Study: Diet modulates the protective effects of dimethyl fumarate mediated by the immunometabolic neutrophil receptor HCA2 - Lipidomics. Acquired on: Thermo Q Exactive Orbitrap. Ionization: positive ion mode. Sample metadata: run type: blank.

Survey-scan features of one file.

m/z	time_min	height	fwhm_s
577.835	35.61	2.1e4	15
693.713	35.63	7.9e4	345
479.464	35.63	5.1e4	688
610.621	35.63	3.8e4	293
659.875	35.63	2.5e4	87
979.804	35.63	2.3e4	16
1193.782	35.65	2.6e4	15
897.069	35.65	2.2e4	22
469.328	35.65	2.2e4	11
915.825	35.68	2.4e4	8
1062.799	35.68	2.4e4	58
901.806	35.68	2.4e4	32
496.491	35.70	4.4e4	250
1022.823	35.70	2.4e4	19
510.477	35.70	2.2e4	22
575.520	35.72	6.0e4	510
750.874	35.72	3.0e4	15
394.300	35.72	2.8e4	66
791.826	35.72	2.6e4	28
508.866	35.72	2.6e4	71
591.887	35.72	2.5e4	71
496.907	35.72	2.4e4	22
526.908	35.72	2.4e4	16
760.905	35.72	2.2e4	15
488.955	35.75	2.9e4	83
850.786	35.75	2.4e4	26
965.056	35.75	2.2e4	13
549.562	35.77	6.7e4	290
631.582	35.77	5.1e4	529
858.838	35.77	2.7e4	19
909.783	35.77	2.6e4	30
1318.739	35.77	2.5e4	13
954.835	35.77	2.3e4	8
589.535	35.77	2.2e4	50
490.869	35.77	2.1e4	11
720.741	35.79	1.1e5	330
1342.781	35.79	3.1e4	22
682.886	35.79	2.5e4	13
1221.990	35.79	2.1e4	31
507.496	35.82	4.1e4	646
1127.780	35.84	3.4e4	34
1038.753	35.84	2.7e4	19
772.848	35.84	2.2e4	9
310.235	35.84	2.2e4	39
636.647	35.86	2.5e5	391
436.433	35.86	4.6e4	265
1328.765	35.86	3.2e4	34
1193.789	35.86	2.5e4	11
482.405	35.86	2.1e4	20
565.499	35.88	1.0e5	717
499.904	35.88	3.1e4	58
870.854	35.88	2.8e4	25
900.796	35.88	2.8e4	45
424.363	35.88	2.2e4	30
927.803	35.90	3.4e4	58
1116.771	35.90	2.5e4	48
666.590	35.90	2.4e4	22
721.650	35.90	2.3e4	41
938.748	35.90	2.3e4	16
1003.842	35.90	2.2e4	16
557.806	35.93	3.7e4	118
1131.768	35.93	3.1e4	12
968.769	35.93	2.8e4	7
894.844	35.93	2.7e4	31
582.496	35.93	2.6e4	56
533.473	35.93	2.5e4	109
789.748	35.93	2.4e4	47
815.872	35.93	2.2e4	19
1396.748	35.93	2.2e4	10
629.962	35.93	2.1e4	14
916.960	35.93	2.1e4	13
385.178	35.93	2.1e4	10
494.501	35.95	3.5e4	287
1063.778	35.95	3.1e4	26
523.863	35.95	2.6e4	25
493.909	35.95	2.5e4	28
570.457	35.95	2.5e4	111
706.725	35.97	4.2e4	163
715.676	35.97	2.5e4	302
407.333	35.97	2.4e4	110
526.431	35.97	2.4e4	31
815.066	35.97	2.1e4	82
686.202	35.99	2.8e4	95
516.903	36.01	2.4e4	58
911.811	36.01	2.1e4	16
553.556	36.04	2.4e5	380
510.506	36.04	1.3e5	424
633.637	36.04	1.2e5	770
1006.830	36.04	3.7e4	52
785.873	36.04	3.3e4	59
466.470	36.04	3.1e4	337
952.811	36.04	3.0e4	18
816.840	36.04	2.7e4	10
1220.822	36.04	2.3e4	28
901.805	36.04	2.2e4	22
930.776	36.04	2.2e4	7
462.503	36.04	2.2e4	24
537.915	36.04	2.2e4	40
628.375	36.04	2.1e4	30
434.472	36.06	3.9e4	305
761.719	36.06	3.7e4	614
619.620	36.06	2.5e4	20
845.805	36.06	2.4e4	27
822.754	36.06	2.4e4	16
744.850	36.06	2.3e4	17
538.506	36.06	2.2e4	15
371.240	36.06	2.2e4	32
1104.744	36.06	2.1e4	30
1059.791	36.09	3.6e4	81
883.054	36.09	2.6e4	90
659.874	36.11	2.4e4	25
614.483	36.11	2.4e4	60
431.917	36.11	2.1e4	16
650.662	36.13	5.7e4	263
795.849	36.13	2.7e4	78
526.908	36.13	2.5e4	23
904.829	36.15	2.2e4	5
490.869	36.17	2.5e4	30
1019.029	36.17	2.3e4	27
562.573	36.17	2.2e4	43
888.928	36.17	2.2e4	11
692.710	36.19	1.5e5	347
605.605	36.19	1.5e5	815
538.538	36.19	1.2e5	426
677.624	36.19	7.7e4	682
678.693	36.19	4.6e4	369
623.636	36.19	3.5e4	312
433.365	36.19	2.8e4	44
867.874	36.19	2.6e4	24
750.873	36.19	2.2e4	18
482.405	36.19	2.2e4	8
874.784	36.19	2.1e4	8
451.433	36.21	3.9e4	611
593.530	36.24	1.7e5	722
621.562	36.24	1.3e5	717
566.569	36.24	1.1e5	417
748.772	36.24	8.0e4	335
776.803	36.24	5.4e4	247
547.488	36.24	4.6e4	322
1036.759	36.24	3.1e4	35
666.684	36.24	3.0e4	181
507.514	36.24	2.9e4	258
660.616	36.24	2.8e4	71
760.220	36.24	2.5e4	30
692.917	36.24	2.2e4	32
493.499	36.26	2.3e5	356
664.679	36.26	1.9e5	392
581.588	36.26	1.7e5	366
637.650	36.26	1.5e5	308
595.604	36.26	4.3e4	101
1342.778	36.26	2.7e4	11
1074.816	36.26	2.6e4	56
909.783	36.26	2.2e4	23
898.844	36.26	2.1e4	10
604.620	36.28	5.6e4	214
951.848	36.28	3.1e4	81
747.078	36.28	2.7e4	51
600.467	36.28	2.7e4	27
1314.749	36.28	2.1e4	8
622.631	36.31	7.7e4	293
832.868	36.31	4.1e4	114
808.737	36.31	2.8e4	12
1195.764	36.31	2.4e4	24
649.631	36.31	2.3e4	28
540.447	36.31	2.1e4	13
682.885	36.31	2.1e4	13
665.682	36.33	9.7e4	347
576.589	36.33	9.6e4	332
721.744	36.33	6.4e4	302
1038.751	36.33	2.9e4	20
818.781	36.33	2.9e4	60
466.850	36.33	2.7e4	32
886.847	36.33	2.6e4	28
694.715	36.33	2.6e4	32
968.771	36.33	2.4e4	16
339.345	36.33	2.3e4	290
462.503	36.33	2.1e4	16
525.525	36.35	2.0e5	395
665.588	36.35	4.7e4	819
607.609	36.35	2.5e4	37
506.512	36.37	7.0e4	268
927.802	36.37	2.8e4	17
727.862	36.37	2.6e4	21
581.885	36.37	2.5e4	24
1318.738	36.37	2.3e4	13
409.367	36.40	2.2e4	26
1221.990	36.40	2.1e4	15
603.553	36.42	5.5e4	480
777.809	36.42	4.8e4	394
687.645	36.42	3.6e4	412
1116.771	36.42	2.9e4	12
859.815	36.42	2.7e4	56
551.546	36.42	2.5e4	52
839.843	36.42	2.4e4	9
594.600	36.44	9.4e4	366
567.572	36.44	4.8e4	276
526.528	36.44	3.9e4	272
1328.766	36.44	3.5e4	17
632.652	36.44	3.5e4	150
1063.776	36.44	3.0e4	25
897.069	36.44	2.3e4	28
1101.032	36.44	2.3e4	11
1034.767	36.44	2.2e4	13
954.753	36.44	2.1e4	19
699.830	36.44	2.1e4	20
548.558	36.46	1.6e5	387
478.480	36.46	9.7e4	374
708.511	36.46	3.1e4	147
965.056	36.46	2.4e4	42
774.797	36.46	2.2e4	19
995.790	36.49	3.4e4	66
651.667	36.49	3.2e4	142
556.443	36.49	3.1e4	873
824.768	36.49	2.7e4	12
591.589	36.49	2.7e4	13
911.813	36.49	2.5e4	15
870.855	36.49	2.5e4	24
1127.777	36.49	2.5e4	17
829.855	36.49	2.4e4	51
1019.835	36.51	2.4e4	9
579.578	36.51	2.4e4	40
614.483	36.51	2.4e4	10
679.698	36.51	2.3e4	12
510.477	36.51	2.2e4	21
919.814	36.51	2.1e4	9
749.776	36.53	4.8e4	337
1036.759	36.53	3.1e4	8
734.757	36.53	3.0e4	122
833.869	36.53	2.6e4	11
832.796	36.53	2.4e4	11
538.506	36.53	2.2e4	20
760.221	36.53	2.2e4	12
845.804	36.53	2.1e4	9
479.483	36.55	4.4e4	257
860.898	36.55	3.1e4	112
1087.823	36.55	2.6e4	48
922.756	36.57	2.9e4	63
1019.028	36.57	2.2e4	8
554.559	36.59	4.9e4	274
1062.798	36.62	2.4e4	11
573.899	36.66	5.3e4	11
569.978	36.66	3.6e4	218
507.925	36.66	3.5e4	194
394.300	36.66	3.0e4	11
495.904	36.69	1.6e5	51
527.858	36.69	9.7e4	52
1274.793	36.75	2.5e5	9
1396.752	36.75	2.5e5	9
458.943	36.75	2.4e5	9
662.905	36.75	2.4e5	11
509.920	36.75	2.4e5	206
1246.760	36.75	2.3e5	9
555.888	36.75	2.3e5	12
1022.820	36.75	2.2e5	12
526.931	36.75	2.2e5	11
981.818	36.75	2.1e5	8
1342.781	36.75	2.0e5	8
886.845	36.75	2.0e5	8
954.833	36.75	1.9e5	8
1090.808	36.75	1.9e5	8
1158.794	36.75	1.9e5	8
523.934	36.75	1.9e5	7
1464.738	36.75	1.8e5	9
947.825	36.75	1.7e5	8
1410.769	36.75	1.7e5	9
1016.858	36.75	1.7e5	9
577.869	36.75	1.7e5	7
1314.746	36.75	1.7e5	12
777.858	36.75	1.6e5	9
541.873	36.75	1.6e5	109
913.831	36.75	1.6e5	12
750.871	36.75	1.5e5	11
1294.772	36.75	1.5e5	9
1015.812	36.75	1.5e5	8
879.838	36.75	1.4e5	8
615.945	36.75	1.3e5	7
818.858	36.75	1.3e5	12
880.884	36.75	1.3e5	11
1049.805	36.75	1.3e5	8
563.818	36.75	1.2e5	7
1084.848	36.75	1.2e5	11
482.474	36.75	1.2e5	11
563.855	36.75	1.2e5	46
1382.734	36.75	1.1e5	12
1152.833	36.75	1.1e5	12
362.925	36.75	1.0e5	11
577.834	36.75	1.0e5	8
1450.720	36.75	1.0e5	9
1008.805	36.75	1.0e5	11
927.849	36.75	9.1e4	13
872.827	36.75	9.1e4	8
477.857	36.75	7.9e4	8
376.941	36.75	7.8e4	11
744.909	36.75	7.8e4	12
675.876	36.75	7.6e4	11
676.921	36.75	7.1e4	11
355.069	36.75	7.0e4	15
608.933	36.75	6.4e4	11
1220.818	36.75	6.4e4	13
1288.806	36.75	5.8e4	12
812.897	36.75	5.7e4	13
1212.771	36.75	5.3e4	12
804.835	36.75	5.2e4	211
1306.758	36.75	4.7e4	11
540.889	36.78	1.8e5	13
554.905	36.78	1.6e5	13
1030.817	36.78	1.3e5	13
962.830	36.78	1.2e5	15
1166.793	36.78	8.9e4	12
948.874	36.78	8.8e4	11
894.842	36.78	8.8e4	13
1098.802	36.78	8.6e4	12
1016.801	36.78	8.4e4	8
371.101	36.78	8.3e4	16
880.825	36.78	7.7e4	15
1180.804	36.78	7.2e4	5
1248.794	36.78	6.4e4	7
1044.834	36.78	5.7e4	7
1370.749	36.78	5.7e4	5
1152.776	36.78	5.4e4	8
1216.764	36.78	3.5e4	19
1409.742	36.78	3.4e4	12
1141.794	36.78	3.3e4	31
411.093	36.82	2.5e5	12
608.876	36.82	1.7e5	13
622.892	36.82	1.4e5	15
337.074	36.82	1.4e5	7
890.830	36.82	1.4e5	5
822.842	36.82	1.3e5	5
672.851	36.82	1.3e5	5
876.814	36.82	1.1e5	5
958.817	36.82	1.1e5	5
686.868	36.82	1.0e5	5
341.108	36.82	1.0e5	13
1026.807	36.82	8.7e4	5
1012.789	36.82	7.8e4	11
472.901	36.82	6.9e4	9
624.929	36.82	6.9e4	11
299.061	36.82	6.8e4	13
485.112	36.84	1.5e5	9
758.867	36.84	8.4e4	8
744.851	36.84	8.3e4	9
676.864	36.84	6.5e4	8
486.917	36.84	5.6e4	8
690.880	36.84	5.1e4	8
636.907	36.84	4.9e4	8
868.843	36.84	4.2e4	5
559.132	36.84	2.9e4	7
415.127	36.84	2.8e4	5
922.812	36.86	2.8e4	4
407.047	36.91	4.7e4	6
495.871	36.91	3.5e4	6
495.907	36.91	3.3e4	7
407.011	36.91	3.1e4	6
